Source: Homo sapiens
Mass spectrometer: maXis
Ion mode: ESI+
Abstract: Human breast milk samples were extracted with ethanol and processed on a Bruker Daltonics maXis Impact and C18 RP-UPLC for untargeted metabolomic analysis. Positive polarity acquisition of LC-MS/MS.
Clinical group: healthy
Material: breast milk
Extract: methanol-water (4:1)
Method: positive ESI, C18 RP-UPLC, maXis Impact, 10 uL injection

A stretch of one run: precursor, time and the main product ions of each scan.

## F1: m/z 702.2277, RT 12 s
strong (>30%): 362.096
medium (5-30%): 272.064 353.091 363.098 365.105
weak (<5%): 138.054 163.059 204.088 281.071

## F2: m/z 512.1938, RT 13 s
strong (>30%): 365.105
medium (5-30%): 138.054 168.063 170.092 186.078 204.088 366.110
weak (<5%): 97.027 126.054 144.072 152.025 181.059 185.047 204.139 347.094 381.075

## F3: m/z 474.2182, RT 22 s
strong (>30%): 132.102
medium (5-30%): 86.098 145.048 163.061
weak (<5%): 85.028 91.039 109.029 132.077 133.107 212.128 225.081

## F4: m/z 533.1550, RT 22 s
strong (>30%): 191.039 272.065 281.072 353.093 362.097
medium (5-30%): 182.032 200.044 242.055 261.032 263.060 279.041 321.052 332.085 344.086 363.064 363.101 381.063
weak (<5%): 161.028 183.037 219.018 254.055 364.091

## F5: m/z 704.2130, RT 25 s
strong (>30%): 365.105
medium (5-30%): 145.049 163.060 325.112 353.092 362.097 366.110
weak (<5%): 272.065 363.099

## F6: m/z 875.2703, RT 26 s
strong (>30%): 362.096
medium (5-30%): 363.099 533.155
weak (<5%): 353.090 364.095 533.656

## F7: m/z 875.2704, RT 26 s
strong (>30%): 362.096
medium (5-30%): 363.098 533.154
weak (<5%): 353.091 533.656

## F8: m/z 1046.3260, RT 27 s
strong (>30%): 362.096 533.154
medium (5-30%): 163.060 363.099 365.104 533.656 534.158
weak (<5%): 325.114 343.121 364.094 366.109 534.656

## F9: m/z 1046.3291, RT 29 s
strong (>30%): 362.097 533.155
medium (5-30%): 163.060 325.113 363.102 365.104 533.656
weak (<5%): 343.125 364.093 366.138 534.153

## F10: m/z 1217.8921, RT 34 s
strong (>30%): 362.097 365.106 533.154 533.658
medium (5-30%): 204.086 325.121 343.121 360.149 363.096 364.090 366.137 512.198 534.152 704.211 704.715 876.292 877.298
weak (<5%): 163.056 367.141 513.230 534.668 702.227

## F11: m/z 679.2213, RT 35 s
strong (>30%): 365.105
medium (5-30%): 337.107 366.109
weak (<5%): 362.092 367.118

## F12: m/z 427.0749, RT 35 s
strong (>30%): 261.028 279.038
medium (5-30%): 110.976 143.004 161.018 170.995 177.006 179.023 185.007 189.012 191.034 194.998 201.005 204.026 207.015 219.018 231.023 237.038 281.037 297.046 321.058 363.118

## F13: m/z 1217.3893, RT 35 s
strong (>30%): 362.097 365.105 533.157 533.655
medium (5-30%): 163.062 168.063 204.088 325.114 343.126 360.150 366.136 512.201 534.156 704.205 876.282 877.285
weak (<5%): 138.052 361.145 363.108 367.145 702.225 704.730

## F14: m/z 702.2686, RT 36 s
strong (>30%): 163.060 362.096
medium (5-30%): 145.049 272.066 325.111 353.091 365.105
weak (<5%): 91.039 191.038 200.045 263.062 281.071 321.047 343.123 344.086 363.097

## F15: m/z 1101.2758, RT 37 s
strong (>30%): 483.102 603.145 759.167
medium (5-30%): 321.046 365.110 366.111 417.050 418.057 419.045 435.055 437.058 484.105 554.582 604.145 723.185 760.169 761.155
weak (<5%): 513.112 541.094 604.219 724.197 762.168

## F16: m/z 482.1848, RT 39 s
strong (>30%): 140.069
medium (5-30%): 141.014 178.952 200.048 228.978 229.033 232.987 235.002 241.019 243.003 251.997 256.884 261.023 264.073 272.001 275.006 282.059 321.055 337.099 347.099 362.987 381.070

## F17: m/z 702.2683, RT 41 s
strong (>30%): 163.060 362.098
medium (5-30%): 127.039 145.050 272.067 281.070 325.115 326.117 353.091 363.095 365.105
weak (<5%): 91.043 138.051 181.069 264.059 279.034 321.055 344.083 644.010

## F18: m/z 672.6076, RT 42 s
strong (>30%): 362.096
medium (5-30%): 182.033 191.040 200.047 233.049 242.048 263.060 264.058 272.066 274.068 279.039 281.068 321.049 322.048 325.123 344.084 353.087 363.101 364.084 365.103 603.147 622.029

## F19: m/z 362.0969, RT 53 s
strong (>30%): 98.982 105.028 127.038 134.020 147.111 153.037 154.999 163.062 169.961 171.010 182.030 191.038 201.008 211.068 213.046 238.932 262.902 264.062 265.931 293.078 296.940 355.214

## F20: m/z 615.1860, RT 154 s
strong (>30%): 337.104
medium (5-30%): 301.072 338.108
weak (<5%): 302.078 339.113

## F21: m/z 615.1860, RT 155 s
strong (>30%): 337.104
medium (5-30%): 301.073 338.107
weak (<5%): 302.065 317.026 323.053 353.074 375.031 410.215 429.506 530.990

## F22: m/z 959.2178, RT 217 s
strong (>30%): 286.174
medium (5-30%): 143.123 183.147 211.144 284.165 287.178 385.248 401.241 729.354 858.667 858.909 883.682
weak (<5%): 101.074 171.118 184.154 212.149 259.087 287.217 644.308 649.628 827.374 887.918

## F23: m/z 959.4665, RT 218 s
strong (>30%): 183.148 286.176
medium (5-30%): 144.120 157.134 189.124 197.128 211.143 269.072 287.177 316.129 473.553 644.008 654.365 787.886 788.380 830.638 834.048 858.417 858.899 874.381 888.164 897.723

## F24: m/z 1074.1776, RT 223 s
strong (>30%): 286.178
medium (5-30%): 129.066 183.146 211.144 287.174 358.742 365.100 385.238 420.181 644.006 732.934 751.341 775.318 812.350 813.013 845.418 896.424 940.110 946.425 979.479 1063.888
weak (<5%): 149.963

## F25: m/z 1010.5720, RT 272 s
strong (>30%): 143.120 169.133 171.115 183.145 197.130 205.120 252.108 280.165 298.178 315.202 325.187 396.225 408.223 426.232 509.311 566.329 572.330 622.396 729.402 735.478 862.473 933.518

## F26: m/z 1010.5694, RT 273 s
strong (>30%): 136.075 169.135 183.148 197.127 205.118 211.144 230.114 280.163 298.178 325.187 396.224 426.236 448.232 509.308 510.312 572.327 622.397 691.357 729.407 792.494 862.469 933.518

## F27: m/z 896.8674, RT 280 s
strong (>30%): 183.149 198.127 211.145 226.119 268.165
medium (5-30%): 141.100 185.089 217.134 227.116 233.126 245.128 282.181 318.143 340.193 410.237 411.224 422.252 436.243 445.279 453.236 566.324 600.262

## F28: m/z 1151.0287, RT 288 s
strong (>30%): 211.146 226.118 245.131 268.166 340.164 410.240 453.244 473.242 566.329 578.301 584.308 584.809 776.461
medium (5-30%): 136.078 261.126 318.142 324.229 437.223 480.316 682.361 942.503 943.499

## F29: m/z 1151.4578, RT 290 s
strong (>30%): 169.098 211.143 226.118 268.166 318.145 324.226 340.160 367.233 410.243 437.217 453.247 473.242 566.332 578.299 584.310 677.397 682.873 942.492
medium (5-30%): 227.123 776.467 889.560 925.449

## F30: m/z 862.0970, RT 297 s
strong (>30%): 183.150 198.125 211.144 226.118
medium (5-30%): 101.072 129.101 169.136 183.114 226.152 233.131 243.144 309.156 323.175 325.189 327.167 354.177 355.180 436.251 507.224 624.371 697.369 729.411

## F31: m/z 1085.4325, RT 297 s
strong (>30%): 183.149 211.145 226.118
medium (5-30%): 110.070 115.089 169.096 169.135 198.125 227.118 260.106 323.172 327.162 354.175 367.235 388.163 421.277 436.251 437.256 453.255 598.303 698.360 946.544

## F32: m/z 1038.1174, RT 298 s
strong (>30%): 183.150 211.146 226.119
medium (5-30%): 110.074 115.088 169.134 197.128 198.124 217.133 226.153 227.121 323.167 327.169 344.199 408.229 410.241 436.253 453.246 473.236 511.285 578.315 598.314

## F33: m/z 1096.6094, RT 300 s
strong (>30%): 183.149 211.143 226.118 436.253
medium (5-30%): 181.098 198.125 217.133 323.170 327.164 339.206 354.180 453.242 470.240 493.278 507.222 511.285 598.301 624.373 640.883 697.370 862.479 1059.621

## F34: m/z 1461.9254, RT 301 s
strong (>30%): 226.119 323.169 436.253 511.285
medium (5-30%): 183.148 211.146 227.125 257.122 309.160 327.165 356.185 408.266 437.265 440.251 470.241 483.301 598.303 624.370 625.372 637.847 1059.603 1407.880

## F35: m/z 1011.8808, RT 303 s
strong (>30%): 183.148 211.145 226.118
medium (5-30%): 115.088 129.102 198.123 212.141 260.104 282.179 323.171 324.227 339.203 341.182 342.182 354.173 436.256 453.246 470.242 511.290 598.304 624.371 640.378

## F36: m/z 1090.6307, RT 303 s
strong (>30%): 183.147 211.144 226.120 323.170 436.254
medium (5-30%): 115.084 169.098 198.124 217.130 245.128 268.163 282.183 309.160 340.163 367.240 410.236 453.247 470.245 480.315 511.287 598.302 740.370

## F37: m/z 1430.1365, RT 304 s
strong (>30%): 226.118 436.255
medium (5-30%): 183.149 198.124 211.142 323.172 327.166 339.203 408.268 437.262 470.240 507.222 511.289 598.306 624.370 640.372 640.878 697.372 862.467 1016.067 1059.613 1190.169

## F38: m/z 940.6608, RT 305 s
strong (>30%): 110.069 183.148 198.124 211.142 226.119 323.172 354.177 436.252 624.365
medium (5-30%): 101.069 115.087 217.136 227.123 327.207 367.236 453.247 466.238 507.224 511.295 640.872 663.423 862.486

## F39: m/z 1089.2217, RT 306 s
strong (>30%): 226.118
medium (5-30%): 136.075 169.134 183.151 197.129 198.123 211.146 217.132 245.133 261.121 268.165 323.166 324.225 340.174 344.201 367.234 410.245 436.255 453.250 511.287 566.326 624.383

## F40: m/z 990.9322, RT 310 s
strong (>30%): 183.150 211.143 226.119
medium (5-30%): 198.124 217.131 226.156 227.120 323.172 325.187 327.166 354.177 436.256 453.245 470.241 507.219 583.835 598.301 624.369 640.376 640.883 753.449 862.473

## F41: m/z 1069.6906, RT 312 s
strong (>30%): 183.147 226.118 354.179 436.252
medium (5-30%): 110.075 205.116 211.146 226.154 257.124 309.155 323.170 327.168 408.262 507.229 511.287 624.366 625.366 640.371 640.885 697.365 893.490 1059.621

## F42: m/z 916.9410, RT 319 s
strong (>30%): 110.072 183.147 211.145 226.120 511.294 624.370
medium (5-30%): 101.069 129.101 169.136 197.130 226.155 230.115 243.147 245.130 280.161 323.164 354.177 507.219 640.385 698.373 753.442 905.482

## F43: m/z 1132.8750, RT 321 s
strong (>30%): 183.149 226.118
medium (5-30%): 115.089 136.082 169.137 198.121 211.150 268.164 309.158 323.167 327.166 367.243 410.236 420.236 436.254 459.230 473.246 549.326 678.399 697.369 776.472 854.824

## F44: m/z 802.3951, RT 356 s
strong (>30%): 337.274 556.306 557.305
medium (5-30%): 96.053 140.071 152.072 188.090 220.041 294.072 338.280 478.319 502.293 530.791 538.297 568.303 568.331 574.311 586.318 587.311 604.322 605.333 606.330

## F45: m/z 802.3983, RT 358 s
strong (>30%): 337.273 556.304
medium (5-30%): 140.072 152.069 188.092 220.035 250.046 294.076 338.276 342.092 478.293 538.290 557.310 558.303 586.302 604.326
weak (<5%): 122.061 154.081 542.458 568.314 664.451 767.377

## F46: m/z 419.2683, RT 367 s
strong (>30%): 247.122 265.132
medium (5-30%): 211.098 229.113 248.124 266.137 283.146
weak (<5%): 212.102 245.095 267.053 366.907 419.272

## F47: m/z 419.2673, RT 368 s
strong (>30%): 247.123 265.132
medium (5-30%): 112.991 169.056 180.962 182.935 189.986 193.111 211.100 229.110 235.043 248.130 258.004 266.148 283.139 284.140 315.163 339.222 345.958 355.207 385.038 419.273

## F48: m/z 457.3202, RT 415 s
strong (>30%): 275.153 293.165
medium (5-30%): 239.132 257.141 276.157 277.186
weak (<5%): 240.133 294.166 311.174

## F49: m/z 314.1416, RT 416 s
strong (>30%): 275.154 293.163
medium (5-30%): 149.060 239.131 257.141 269.080 276.159 291.125
weak (<5%): 105.037 121.099 162.971 162.984 178.981 179.055 207.080 236.048 253.084 255.106 271.106 275.074 277.174 311.185

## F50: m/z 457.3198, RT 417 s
strong (>30%): 275.153 293.164
medium (5-30%): 239.130 257.142 276.157 277.184 294.168
weak (<5%): 311.172

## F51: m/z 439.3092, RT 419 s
strong (>30%): 275.155 293.163
medium (5-30%): 239.131 257.140 275.122 276.156 277.157 298.060 353.099
weak (<5%): 175.003 183.094 198.987 240.137 258.013 258.142 269.004 277.011 294.167 316.181 318.179 385.818 419.184

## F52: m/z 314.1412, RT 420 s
strong (>30%): 275.153 293.164
medium (5-30%): 91.057 93.070 105.037 139.996 149.058 155.105 164.022 184.112 239.132 253.083 257.138 271.117 273.086 276.158 309.134 311.173
weak (<5%): 106.042 147.117 254.079 294.171

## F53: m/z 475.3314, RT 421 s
strong (>30%): 275.152 293.162
medium (5-30%): 239.130 240.133 257.142 258.147 276.153 294.164 311.179 386.093
weak (<5%): 163.027 181.018 181.175 194.869 221.955 251.050 258.979 261.022 318.984 349.192 381.102 400.118

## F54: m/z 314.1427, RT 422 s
strong (>30%): 105.035 149.059 275.153 293.165
medium (5-30%): 116.965 148.964 167.973 187.009 191.998 239.133 240.136 255.108 256.146 257.140 271.100 275.341 276.160 291.127 293.005 298.170 305.096 309.133

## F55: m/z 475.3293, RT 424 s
strong (>30%): 275.154
medium (5-30%): 132.987 184.981 201.144 232.086 235.087 239.129 246.178 256.007 257.142 258.154 270.089 274.993 276.155 292.138 292.901 293.163 312.179 337.277 392.471 410.982 414.080

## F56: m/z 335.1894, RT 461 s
strong (>30%): 317.176 335.192
medium (5-30%): 140.986 142.999 149.059 153.019 158.999 165.003 167.011 168.988 169.018 170.997 173.003 174.991 176.988 189.004 191.013 197.019 318.182 329.123 331.137 333.157

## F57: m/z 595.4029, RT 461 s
strong (>30%): 317.180 335.189
medium (5-30%): 318.182 336.195
weak (<5%): 319.187 337.209 353.201 358.205

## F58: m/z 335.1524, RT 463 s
strong (>30%): 189.004 317.180
medium (5-30%): 105.032 124.990 131.991 138.970 140.995 153.997 154.998 157.015 163.008 169.017 174.992 184.004 185.049 203.032 215.047 224.051 225.045 283.108 318.177 333.164

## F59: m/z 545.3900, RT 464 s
strong (>30%): 317.179 335.191 336.194
medium (5-30%): 301.202 318.184 337.198 353.204
weak (<5%): 104.105 117.040 175.055 179.065 191.939 204.065 209.106 227.094 259.116 317.324 323.190 327.245 388.264 525.417 529.493

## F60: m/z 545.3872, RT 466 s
strong (>30%): 317.180 335.191
medium (5-30%): 151.144 165.011 181.134 184.076 216.135 231.055 318.183 330.872 336.192 528.471
weak (<5%): 140.071 140.093 179.037 185.079 222.931 259.933 305.232 338.281 339.176 347.208

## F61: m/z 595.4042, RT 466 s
strong (>30%): 317.179 335.190
medium (5-30%): 301.212 318.185 319.204 336.195
weak (<5%): 124.008 157.994 184.075 215.060 242.066 284.301 287.030 337.201 358.193 359.111 387.216 411.314 431.175 442.223 451.975 502.505

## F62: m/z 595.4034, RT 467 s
strong (>30%): 317.178 335.190
medium (5-30%): 162.048 301.199 318.183 336.190
weak (<5%): 105.034 133.972 247.086 283.134 319.187 322.346 330.122 338.220 353.202 371.179 373.817 389.140 413.315 454.759 536.615

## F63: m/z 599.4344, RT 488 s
strong (>30%): 337.205
medium (5-30%): 319.195 320.196 338.208 355.216
weak (<5%): 321.223 339.201 356.210
